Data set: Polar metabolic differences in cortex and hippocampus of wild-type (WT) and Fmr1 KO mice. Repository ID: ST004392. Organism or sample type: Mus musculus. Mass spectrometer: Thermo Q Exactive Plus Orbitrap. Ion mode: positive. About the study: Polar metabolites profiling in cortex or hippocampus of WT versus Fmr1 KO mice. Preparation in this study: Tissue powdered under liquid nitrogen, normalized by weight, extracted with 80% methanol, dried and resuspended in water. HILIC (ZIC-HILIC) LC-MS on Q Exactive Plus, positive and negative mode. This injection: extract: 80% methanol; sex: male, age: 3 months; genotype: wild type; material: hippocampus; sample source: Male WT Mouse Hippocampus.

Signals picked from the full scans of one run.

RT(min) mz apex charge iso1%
4.86 119.073 1.0e5 - -
4.86 156.138 8.6e4 - -
4.86 404.217 7.6e4 - -
4.86 83.050 6.9e4 - -
4.86 219.174 6.9e4 - -
4.86 148.076 6.5e4 - -
4.86 142.063 5.2e4 - -
4.89 155.047 6.1e5 - -
4.89 119.086 4.8e5 1 11
4.89 308.091 3.6e5 1 17
4.89 212.105 1.1e5 - -
4.89 175.108 1.1e5 - -
4.89 334.113 1.1e5 - -
4.89 228.123 8.9e4 - -
4.89 456.065 7.0e4 - -
4.89 215.048 6.5e4 - -
4.89 193.122 6.1e4 - -
4.91 132.066 3.0e5 - -
4.91 93.070 1.7e5 - -
4.91 144.081 1.0e5 - -
4.91 316.284 7.9e4 - -
4.91 211.996 7.8e4 - -
4.91 659.239 4.7e4 - -
4.94 214.099 1.7e5 - -
4.94 283.128 1.4e5 - -
4.94 374.105 9.8e4 - -
4.94 316.102 8.2e4 - -
4.94 168.138 5.0e4 - -
4.96 138.055 7.6e5 - -
4.96 530.529 2.0e5 - -
4.96 126.022 1.6e5 - -
4.96 186.222 1.2e5 - -
4.96 330.072 5.9e4 - -
4.96 458.308 5.8e4 - -
4.98 137.038 4.0e5 - -
4.98 301.139 2.3e5 - -
4.98 120.066 1.5e5 - -
4.98 213.094 8.9e4 - -
4.98 305.186 7.7e4 - -
4.98 126.091 7.5e4 - -
